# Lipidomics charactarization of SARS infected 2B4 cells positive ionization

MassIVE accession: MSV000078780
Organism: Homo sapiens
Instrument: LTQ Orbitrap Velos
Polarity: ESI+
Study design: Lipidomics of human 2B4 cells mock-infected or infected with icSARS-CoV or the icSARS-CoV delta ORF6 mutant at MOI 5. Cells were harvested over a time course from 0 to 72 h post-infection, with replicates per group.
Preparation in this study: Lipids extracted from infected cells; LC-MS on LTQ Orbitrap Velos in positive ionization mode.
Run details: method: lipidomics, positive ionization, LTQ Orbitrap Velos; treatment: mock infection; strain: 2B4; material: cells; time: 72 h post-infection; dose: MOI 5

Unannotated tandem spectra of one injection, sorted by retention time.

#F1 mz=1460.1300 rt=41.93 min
        mz  Intensity
---------------------
  692.5563         36
  693.5795          3
  706.5422          6
  716.5497         12
  717.6415          5
  718.6022        100
  730.6327          3
  732.6625         11
  742.5773         67
  743.6157          3
  744.6947         21
  756.6025         12
  758.6253          2
  767.6853          4
  768.6162         59
  769.7407          4
  782.6335          9
  875.7797          3
  901.6617          5
  925.6833          9
  951.6440          5
 1401.1117         10

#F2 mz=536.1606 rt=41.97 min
        mz  Intensity
---------------------
   91.0567          4
  149.0436         59
  167.0541         18
  221.0825         11
  223.0618          8
  225.0410          7
  239.0931          6
  281.0489         66
  283.0284          3
  299.0593        100
  326.9630          5
  341.0152          7
  344.9733         35
  359.0254         13
  403.2363          7
  415.0333         13
  423.2043         20
  424.2083          6
  479.2671         60
  480.2702         21

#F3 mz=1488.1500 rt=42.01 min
        mz  Intensity
---------------------
  692.6082          3
  693.6257          6
  694.7260          2
  706.6420          3
  716.6663          8
  718.5864         60
  719.6090         92
  720.6187         58
  732.5815          7
  733.6042         14
  734.5952          9
  742.5899         15
  743.6315          5
  744.6237         19
  745.6949          7
  746.5946         16
  756.6400          3
  758.6689          3
  768.6332         69
  769.6238        100
  770.6364         63
  771.6924          2
  772.6044          7
  782.7391         11
  783.6754         13
  784.6168         12
  794.5719          4
  795.6925          8
  796.7080          5
  901.6930          2
  902.7218          6
  903.7319          6
  951.6780          4
  952.6570          8
  953.7537          7
 1429.1378         16

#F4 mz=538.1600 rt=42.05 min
        mz  Intensity
---------------------
  149.0436         80
  150.0424          7
  151.0402         19
  167.0540         21
  168.0530          3
  169.0506          5
  221.0826         14
  222.0845          4
  223.0670          9
  224.0628          4
  225.0564          6
  239.0926          7
  240.0941          4
  241.0889          5
  264.2648          3
  265.2683          4
  281.0490         61
  282.0492         29
  283.0461         75
  299.0593         93
  300.0599         45
  301.0565        100
  328.9615          5
  341.0142          5
  343.0126         11
  344.9724         15
  345.9728         12
  346.9711         33
  359.0260          8
  360.0256          8
  361.0230         22
  415.0329         11
  416.0325          9
  417.0311         61
  481.2736         14
  520.5030          3

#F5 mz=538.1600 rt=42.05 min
        mz  Intensity
---------------------
  281.0180          9
  282.0113          5
  283.0096         10
  504.1315          4
  505.1099         35
  520.1622         17
  521.1414        100

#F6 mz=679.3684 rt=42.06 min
        mz  Intensity
---------------------
  184.0045         23
  184.9895          2
  305.2651         16
  322.0023         31
  323.2679         95
  538.5460          4
  555.4233          5
  567.3420         14
  622.4710          6
  623.3972        100
  661.5312         20
  662.3577         88

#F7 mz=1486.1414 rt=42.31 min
        mz  Intensity
---------------------
  692.5700          4
  717.6708          2
  718.6157         86
  719.5657          4
  732.5901         12
  744.6757          4
  768.5858        100
  769.5976          4
  782.6467         15
  794.7391          7
  901.6458          6
  951.7159          8
 1427.1515          7

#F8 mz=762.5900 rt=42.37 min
        mz  Intensity
---------------------
  184.0257        100
  184.9972         32
  185.9987         11
  378.2721          4
  404.3264          4
  577.5742          9
  744.6104          2

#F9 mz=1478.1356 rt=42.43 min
        mz  Intensity
---------------------
  717.7491          2
  718.6077        100
  719.6420          3
  732.6087         12
  734.5665          5
  744.6196          8
  758.6732          2
  759.5936          2
  760.6102         72
  774.6030         13
  901.6440          4
  943.7051         10
 1419.1387          6

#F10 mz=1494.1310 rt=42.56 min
        mz  Intensity
---------------------
  732.6210          2
  733.6931          4
  734.6274         89
  748.6403         12
  760.6320        100
  761.6312          5
  762.6288          2
  774.6438         14
  917.6918          6
  943.6876          6
 1435.1283          6

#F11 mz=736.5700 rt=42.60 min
        mz  Intensity
---------------------
  184.0075        100
  185.0116         30
  186.0059         12
  359.2333          3
  378.2480         12

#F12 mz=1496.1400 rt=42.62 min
        mz  Intensity
---------------------
  734.5851         52
  735.5697         86
  736.5659         50
  748.5903          8
  749.5991         14
  750.6583          8
  760.5828         52
  761.5792        100
  762.5888         62
  774.5608          8
  775.6057         15
  776.6050          9
  917.6577          2
  918.6166          5
  919.7010          4
  944.6584          6
  945.6713          5
 1437.1045         13

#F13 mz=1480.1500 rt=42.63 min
        mz  Intensity
---------------------
  718.6010         56
  719.6002        100
  720.6083         59
  732.6662          6
  733.6031         10
  734.6043         20
  735.6028         11
  736.5773          5
  744.5933         10
  745.6072         18
  746.6270         19
  749.6267          3
  759.7176          3
  760.6222         47
  761.6097         65
  762.6051         41
  774.6920          8
  775.6337         11
  776.6437          9
  902.7765          4
  903.6216          3
  943.7091          5
  944.6925         10
  945.8013          6
 1421.1418         13

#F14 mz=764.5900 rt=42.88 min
        mz  Intensity
---------------------
  184.0159        100
  185.0003         48
  186.0202         48
  186.9775         12
  188.0040          2
  623.5859          6
  705.5131          9

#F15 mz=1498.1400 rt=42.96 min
        mz  Intensity
---------------------
  734.6513         25
  735.6542         60
  736.6300         83
  737.6248         60
  738.6472         24
  748.7976          3
  749.7499         11
  750.7365         16
  751.6738          8
  752.7124          5
  760.6660         24
  761.6423         74
  762.6545        100
  763.6586         81
  764.6755         28
  774.7104          3
  775.6525          9
  776.7304         13
  777.7468         11
  778.7582          5
  794.7430          3
  846.8079          2
  918.8253          2
  919.8673          3
  920.7775          3
  921.7396          2
  944.7924          4
  945.7368          5
  946.6895          4
  947.7446          3
 1439.2590         15

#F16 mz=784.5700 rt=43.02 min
        mz  Intensity
---------------------
  184.0205         43
  599.5605          3
  600.5460         15
  601.5533         10
  723.6166          9
  724.5489        100
  725.5390         73

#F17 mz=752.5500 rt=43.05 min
        mz  Intensity
---------------------
  361.2688         15
  362.2599         24
  363.2629         16
  364.2586         50
  365.2576         68
  366.2523         33
  387.2828         16
  388.2824         31
  389.3052         24
  390.2697         61
  391.2808        100
  392.2709         59
  610.6084          3
  611.5548         27
  693.5948          2
  734.5633         53

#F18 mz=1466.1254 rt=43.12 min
        mz  Intensity
---------------------
  704.5746         12
  705.5984         25
  706.5646         99
  719.6222          3
  720.5930         10
  731.6780          4
  732.5690         24
  734.5760         17
  735.6871          6
  746.6217          3
  748.6998          3
  760.5790        100
  761.5905         31
  762.5867         13
  774.5646         15
  775.6183          3
  776.6697          2
  889.6615          4
  917.7087          6
  918.6406          5
  943.6613         17
  944.6757         12
  945.7415          4
 1407.0872         10

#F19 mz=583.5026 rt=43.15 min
        mz  Intensity
---------------------
  131.1136          2
  135.0787          3
  145.1363          2
  159.1742          3
  161.0515          2
  173.1097          2
  175.1608          2
  185.0986          3
  187.1396          3
  189.2263          3
  199.1583          3
  201.1839          5
  203.1232          7
  243.2368          3
  259.2205          3
  261.2806          5
  267.2018          6
  269.2122         20
  271.2664          6
  277.2886          8
  279.2488        100
  281.1968          4
  285.2161         16
  287.2708          5
  297.3045          3
  305.2645          3
  327.3514          2
  381.3638          2
  425.4153          6
  471.3568          5
  481.4493          3
  491.4679         17
  509.4853          8
  527.3896         56
  547.5739          5
  565.5223         31

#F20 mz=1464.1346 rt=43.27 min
        mz  Intensity
---------------------
  703.6639          9
  704.6095         82
  718.6368          9
  730.5831          6
  734.6725          6
  760.6193        100
  761.6191         15
  774.6412         13
  885.6587          4
  886.6613          3
  887.6930          6
  943.7173         22
  944.6990         18
 1405.1503          6

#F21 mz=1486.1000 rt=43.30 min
        mz  Intensity
---------------------
  692.7661         22
  700.7140          9
  708.7206          4
  717.6732          5
  718.5411         18
  723.7106          5
  737.4955          3
  742.8031          3
  744.6566          9
  748.5675          6
  756.6233          4
  768.6479        100
  782.9789          4
  808.5353          5
  875.7271          9

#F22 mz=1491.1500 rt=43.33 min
        mz  Intensity
---------------------
  704.4873          7
  705.6045          8
  730.6222         34
  731.6185         78
  744.5957          4
  745.7029          7
  759.9673          2
  760.6122        100
  761.6016         37
  774.6165         12
  775.6129          4
  786.6418         11
  787.5874         12
  863.7981          2
  914.7046          3
  943.6802         79
  944.6732          5
  969.7100          5
  970.6926          2
 1432.1097          6

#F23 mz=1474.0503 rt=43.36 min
        mz  Intensity
---------------------
  599.6260         11
  692.6685         15
  704.6264         26
  705.5477         35
  706.8213         62
  714.6302         49
  719.7034         18
  720.6271         53
  728.5938          5
  730.6774         48
  732.6324          7
  736.9006         11
  738.6809         13
  740.6236         28
  742.6211         22
  744.8478         61
  746.8674         21
  751.6554          9
  758.7815         26
  760.7578         62
  768.7224         73
  769.6986         23
  770.7443        100
  771.8080         16
  774.7693          5
  782.7233         39
  798.6742         17
  799.6187         15
  809.7053         10
  894.8604         10
  913.8268          5
  943.7218         24
  950.8374         12
  951.9606         14
 1414.9102         32

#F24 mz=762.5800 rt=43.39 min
        mz  Intensity
---------------------
  184.0139        100
  185.0110         29
  186.0327         11

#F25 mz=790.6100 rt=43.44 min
        mz  Intensity
---------------------
  124.9988          2
  184.0719        100
  185.0754         27
  186.0762         26
  187.0798          6

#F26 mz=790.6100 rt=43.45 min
        mz  Intensity
---------------------
  183.9726        100
  184.9834         35
  185.9971         31
  186.9702          8
  550.3356          4
  605.5751         21
  635.5738          2
  649.5347         54
  731.5148         27
  790.6191          2

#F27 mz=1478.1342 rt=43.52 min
        mz  Intensity
---------------------
  692.5887          8
  717.8413          6
  718.6063        100
  719.5710          2
  732.6282         11
  734.5743          6
  744.6273         11
  760.5985         73
  761.5579          6
  762.6042          4
  774.6281         14
  786.6816          6
  901.6764          4
  943.6655          9
 1419.1023          7

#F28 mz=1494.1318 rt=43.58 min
        mz  Intensity
---------------------
  734.5980         90
  748.5811         14
  760.5968        100
  761.6578          4
  774.6144         16
  917.7200          6
  943.6602          6
 1435.1199          6

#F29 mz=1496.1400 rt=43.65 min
        mz  Intensity
---------------------
  734.6320         49
  735.6134         89
  736.6288         47
  748.6239          7
  749.6189         12
  750.6915          6
  760.6349         50
  761.6420        100
  762.6562         54
  774.6533          6
  775.6523         15
  776.6351         10
  918.7482          5
  919.7257          2
  944.7271          5
  945.7638          3
 1437.1213         11

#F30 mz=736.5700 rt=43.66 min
        mz  Intensity
---------------------
  184.0386        100
  185.0233         30
  186.0058         11
